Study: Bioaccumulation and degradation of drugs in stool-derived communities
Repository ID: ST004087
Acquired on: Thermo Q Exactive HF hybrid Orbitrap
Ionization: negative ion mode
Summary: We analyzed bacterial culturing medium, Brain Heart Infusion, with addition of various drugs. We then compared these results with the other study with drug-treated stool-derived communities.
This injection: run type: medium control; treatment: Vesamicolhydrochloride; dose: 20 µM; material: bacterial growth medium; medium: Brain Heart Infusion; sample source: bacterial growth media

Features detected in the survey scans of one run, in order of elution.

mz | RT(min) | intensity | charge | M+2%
390.116 | 2.97 | 1.8e5 | - | -
419.142 | 2.97 | 1.7e5 | - | -
445.242 | 2.97 | 1.6e5 | - | -
283.105 | 2.98 | 1.5e6 | 1 | -
348.105 | 2.98 | 6.6e5 | 1 | -
497.102 | 2.98 | 4.7e5 | - | -
365.120 | 2.98 | 3.1e5 | - | -
312.132 | 2.98 | 1.9e5 | - | -
814.795 | 2.98 | 1.6e5 | 2 | -
418.159 | 2.98 | 1.6e5 | - | -
314.055 | 2.98 | 1.6e5 | - | -
293.049 | 2.98 | 1.5e5 | - | -
306.095 | 2.98 | 1.3e5 | - | -
377.132 | 2.98 | 1.3e5 | - | -
282.121 | 2.99 | 1.1e6 | 1 | -
491.164 | 2.99 | 1.0e6 | 1 | -
229.047 | 2.99 | 3.5e5 | - | -
462.185 | 2.99 | 3.5e5 | - | -
519.159 | 2.99 | 3.5e5 | - | -
317.110 | 2.99 | 3.1e5 | - | -
242.078 | 2.99 | 2.5e5 | - | -
520.750 | 2.99 | 1.3e5 | 2 | -
294.083 | 2.99 | 1.1e6 | 1 | -
245.126 | 2.99 | 7.7e5 | 1 | -
274.152 | 2.99 | 6.4e5 | 1 | -
532.238 | 2.99 | 2.6e5 | - | -
490.180 | 2.99 | 2.0e5 | - | -
201.051 | 3.00 | 6.0e5 | - | -
345.178 | 3.00 | 5.3e5 | - | -
317.147 | 3.00 | 5.3e5 | 1 | -
374.132 | 3.00 | 4.0e5 | - | -
224.068 | 3.00 | 4.0e5 | - | -
217.119 | 3.00 | 3.5e5 | - | -
404.143 | 3.00 | 3.4e5 | - | -
660.809 | 3.00 | 2.6e5 | 2 | -
316.115 | 3.00 | 2.4e5 | - | -
704.240 | 3.00 | 1.9e5 | - | -
538.706 | 3.00 | 1.8e5 | 2 | -
414.284 | 3.00 | 1.7e5 | - | -
540.172 | 3.00 | 1.7e5 | - | -
681.178 | 3.00 | 1.7e5 | - | -
422.088 | 3.00 | 1.6e5 | - | -
487.253 | 3.00 | 1.5e5 | - | -
302.147 | 3.01 | 7.8e5 | 1 | 13
230.126 | 3.01 | 7.6e5 | - | -
268.105 | 3.01 | 4.5e5 | 1 | -
521.739 | 3.01 | 2.8e5 | 2 | -
304.526 | 3.01 | 2.7e5 | - | -
361.045 | 3.01 | 2.2e5 | - | -
386.278 | 3.01 | 1.9e5 | - | -
487.211 | 3.01 | 1.7e5 | 2 | -
610.060 | 3.01 | 1.5e5 | - | -
336.042 | 3.01 | 1.5e5 | - | -
224.023 | 3.01 | 1.3e5 | - | -
191.004 | 3.01 | 1.3e5 | - | -
335.158 | 3.02 | 7.5e5 | 1 | -
269.089 | 3.02 | 7.5e5 | 1 | -
191.011 | 3.02 | 3.2e5 | - | -
191.009 | 3.02 | 3.1e5 | - | -
303.168 | 3.02 | 2.6e5 | - | -
652.344 | 3.02 | 2.4e5 | - | -
359.169 | 3.02 | 2.0e5 | - | -
161.093 | 3.02 | 2.0e5 | - | -
228.063 | 3.02 | 1.9e5 | - | -
650.067 | 3.02 | 1.8e5 | - | -
513.124 | 3.02 | 1.8e5 | - | -
473.092 | 3.02 | 1.4e5 | - | -
301.163 | 3.02 | 6.5e5 | 1 | -
324.529 | 3.02 | 5.4e5 | - | -
273.157 | 3.02 | 4.7e5 | 1 | -
203.103 | 3.02 | 3.6e5 | - | -
616.295 | 3.02 | 1.7e5 | - | -
569.684 | 3.02 | 1.6e5 | 1 | -
477.148 | 3.02 | 1.5e5 | - | -
620.218 | 3.02 | 1.4e5 | - | -
549.217 | 3.03 | 1.4e6 | 1 | 6
190.969 | 3.03 | 6.7e5 | - | -
260.137 | 3.03 | 5.8e5 | - | -
288.132 | 3.03 | 5.0e5 | - | -
395.241 | 3.03 | 4.0e5 | 1 | -
87.008 | 3.03 | 3.5e5 | - | -
184.001 | 3.03 | 2.9e5 | - | -
589.280 | 3.03 | 2.8e5 | 2 | -
333.179 | 3.03 | 1.5e5 | - | -
403.184 | 3.03 | 1.4e5 | - | -
333.060 | 3.04 | 8.2e5 | - | -
259.141 | 3.04 | 7.4e5 | 1 | -
361.173 | 3.04 | 4.0e5 | 1 | -
287.148 | 3.04 | 2.2e5 | - | -
854.778 | 3.04 | 1.6e5 | 2 | -
352.108 | 3.04 | 1.6e5 | - | -
405.127 | 3.04 | 1.3e5 | - | -
402.200 | 3.04 | 7.7e5 | 1 | -
515.320 | 3.04 | 4.1e5 | 1 | -
360.189 | 3.04 | 1.9e5 | - | -
307.151 | 3.05 | 1.3e6 | 1 | 2
621.202 | 3.05 | 6.4e5 | 1 | -
549.181 | 3.05 | 5.8e5 | 1 | -
388.184 | 3.05 | 3.1e5 | - | -
389.168 | 3.05 | 2.5e5 | - | -
492.159 | 3.05 | 2.2e5 | - | -
564.180 | 3.05 | 2.1e5 | - | -
606.075 | 3.05 | 1.9e5 | - | -
347.157 | 3.06 | 5.5e5 | 1 | -
578.689 | 3.06 | 4.6e5 | 2 | -
324.037 | 3.06 | 3.5e5 | - | -
338.067 | 3.06 | 2.1e5 | - | -
375.152 | 3.06 | 2.0e5 | - | -
458.078 | 3.06 | 1.6e5 | - | -
344.040 | 3.07 | 2.4e5 | 2 | -
113.936 | 3.07 | 8.4e5 | - | -
79.956 | 3.07 | 1.9e5 | - | -
291.794 | 3.07 | 1.7e5 | - | -
195.859 | 3.07 | 1.7e5 | - | -
405.118 | 3.07 | 1.3e5 | - | -
116.071 | 3.08 | 1.2e6 | - | -
196.923 | 3.08 | 1.2e6 | - | -
210.904 | 3.08 | 1.1e6 | - | -
158.978 | 3.08 | 9.2e5 | 1 | 14
282.157 | 3.08 | 5.8e5 | 1 | -
98.963 | 3.08 | 4.7e5 | - | -
173.926 | 3.08 | 4.6e5 | - | -
288.987 | 3.08 | 4.4e5 | - | -
97.959 | 3.08 | 4.1e5 | - | -
196.931 | 3.08 | 2.2e5 | - | -
216.909 | 3.09 | 3.2e5 | - | -
356.990 | 3.09 | 2.8e5 | - | -
196.885 | 3.09 | 2.7e5 | - | -
164.934 | 3.09 | 1.4e5 | - | -
259.023 | 3.09 | 5.2e5 | - | -
421.076 | 3.09 | 3.7e5 | - | -
458.030 | 3.09 | 1.7e5 | 2 | -
191.033 | 3.09 | 1.4e5 | - | -
350.103 | 3.10 | 5.6e5 | 1 | -
273.194 | 3.10 | 4.8e5 | - | -
301.200 | 3.10 | 3.7e5 | 1 | -
618.673 | 3.10 | 3.3e5 | 2 | -
457.539 | 3.11 | 2.1e5 | - | -
489.055 | 3.11 | 1.4e5 | 2 | -
96.969 | 3.11 | 1.3e6 | - | -
190.973 | 3.11 | 5.8e5 | - | -
89.024 | 3.11 | 4.7e5 | - | -
530.295 | 3.11 | 1.8e5 | 1 | -
477.541 | 3.12 | 2.9e5 | 2 | -
118.050 | 3.14 | 6.8e5 | - | -
477.050 | 3.14 | 3.5e5 | 1 | -
111.008 | 3.15 | 1.4e6 | 1 | -
497.053 | 3.15 | 2.4e5 | 1 | -
96.969 | 3.16 | 1.5e6 | - | -
191.011 | 3.16 | 2.8e5 | - | -
190.972 | 3.16 | 7.2e5 | 1 | -
146.938 | 3.17 | 6.6e5 | 1 | -
191.066 | 3.17 | 5.6e5 | - | -
111.008 | 3.18 | 1.5e6 | - | -
191.030 | 3.18 | 3.2e5 | - | -
191.037 | 3.18 | 1.3e5 | - | -
87.008 | 3.18 | 3.6e5 | - | -
191.009 | 3.18 | 2.7e5 | - | -
111.008 | 3.19 | 1.4e6 | - | -
146.938 | 3.19 | 6.8e5 | 1 | -
68.995 | 3.19 | 6.7e5 | - | -
96.969 | 3.20 | 1.4e6 | - | -
118.050 | 3.21 | 6.1e5 | - | -
87.008 | 3.21 | 2.8e5 | - | -
104.034 | 3.21 | 2.8e5 | - | -
231.932 | 3.24 | 1.2e6 | - | -
187.941 | 3.24 | 2.4e5 | - | -
191.065 | 3.25 | 4.0e5 | - | -
232.931 | 3.25 | 1.3e5 | - | -
116.928 | 3.26 | 9.0e5 | - | -
242.944 | 3.26 | 1.5e5 | - | -
96.969 | 3.28 | 1.3e6 | - | -
118.050 | 3.28 | 5.3e5 | - | -
293.049 | 3.28 | 1.4e5 | - | -
96.969 | 3.30 | 1.2e6 | - | -
116.928 | 3.30 | 9.4e5 | - | -
124.040 | 3.30 | 2.5e5 | - | -
190.969 | 3.31 | 2.8e5 | - | -
191.011 | 3.33 | 1.3e5 | - | -
96.969 | 3.34 | 1.1e6 | - | -
111.008 | 3.34 | 6.1e5 | - | -
118.050 | 3.34 | 5.2e5 | - | -
116.928 | 3.36 | 1.0e6 | - | -
191.066 | 3.36 | 3.1e5 | - | -
87.008 | 3.36 | 2.3e5 | - | -
180.973 | 3.36 | 3.3e5 | - | -
289.937 | 3.37 | 1.9e5 | - | -
190.970 | 3.38 | 2.8e5 | - | -
111.008 | 3.39 | 5.8e5 | - | -
96.969 | 3.40 | 1.2e6 | - | -
191.069 | 3.40 | 2.8e5 | - | -
118.050 | 3.40 | 4.9e5 | - | -
116.928 | 3.41 | 1.2e6 | - | -
115.920 | 3.41 | 3.7e5 | - | -
68.995 | 3.42 | 9.5e5 | - | -
191.067 | 3.43 | 2.6e5 | - | -
87.008 | 3.43 | 2.5e5 | - | -
190.974 | 3.43 | 1.6e5 | - | -
96.969 | 3.46 | 1.1e6 | - | -
111.008 | 3.46 | 4.7e5 | - | -
61.987 | 3.47 | 7.2e5 | - | -
88.040 | 3.47 | 2.9e5 | - | -
96.969 | 3.48 | 1.2e6 | - | -
121.029 | 3.48 | 3.2e5 | - | -
129.055 | 3.48 | 2.9e5 | - | -
61.987 | 3.50 | 7.8e5 | - | -
273.943 | 3.50 | 1.6e5 | 1 | -
115.920 | 3.51 | 9.3e5 | - | -
312.927 | 3.51 | 1.4e5 | - | -
87.008 | 3.53 | 2.0e5 | - | -
115.920 | 3.53 | 1.1e6 | - | -
118.050 | 3.53 | 5.3e5 | - | -
117.019 | 3.53 | 3.4e5 | - | -
196.894 | 3.53 | 2.7e5 | - | -
75.008 | 3.54 | 1.5e5 | - | -
100.933 | 3.55 | 1.1e6 | - | -
68.995 | 3.55 | 9.1e5 | - | -
88.040 | 3.56 | 2.8e5 | - | -
191.068 | 3.56 | 1.5e5 | - | -
61.987 | 3.58 | 8.3e5 | - | -
113.007 | 3.59 | 2.0e5 | - | -
118.050 | 3.60 | 4.5e5 | - | -
115.920 | 3.61 | 1.3e6 | - | -
68.995 | 3.61 | 7.8e5 | - | -
100.933 | 3.62 | 1.2e6 | - | -
144.923 | 3.62 | 7.7e5 | - | -
118.923 | 3.62 | 2.0e5 | - | -
68.995 | 3.62 | 9.4e5 | - | -
99.925 | 3.62 | 2.7e5 | - | -
112.962 | 3.62 | 1.9e5 | - | -
117.928 | 3.64 | 3.2e5 | - | -
258.916 | 3.64 | 1.7e5 | - | -
118.050 | 3.65 | 5.3e5 | - | -
96.969 | 3.66 | 1.0e6 | - | -
111.008 | 3.66 | 2.2e5 | - | -
96.969 | 3.68 | 1.0e6 | - | -
164.956 | 3.68 | 3.2e5 | - | -
114.933 | 3.68 | 1.6e5 | - | -
61.987 | 3.68 | 8.4e5 | - | -
88.040 | 3.69 | 2.9e5 | - | -
61.987 | 3.69 | 9.7e5 | - | -
146.965 | 3.69 | 7.8e5 | - | -
113.007 | 3.69 | 2.0e5 | - | -
197.963 | 3.70 | 5.9e5 | - | -
248.961 | 3.70 | 2.2e5 | - | -
88.040 | 3.72 | 2.7e5 | - | -
181.947 | 3.74 | 1.3e5 | - | -
129.975 | 3.74 | 1.6e5 | - | -
100.933 | 3.75 | 1.1e6 | - | -
118.050 | 3.75 | 6.0e5 | - | -
117.019 | 3.75 | 3.2e5 | - | -
112.963 | 3.76 | 1.8e5 | - | -
111.008 | 3.77 | 1.7e5 | - | -
192.928 | 3.77 | 1.3e5 | - | -
102.956 | 3.77 | 1.3e5 | - | -
299.919 | 3.78 | 2.7e5 | - | -
146.045 | 3.78 | 2.6e5 | - | -
132.029 | 3.78 | 2.0e5 | - | -
113.008 | 3.79 | 1.7e5 | - | -
119.946 | 3.79 | 1.3e5 | - | -
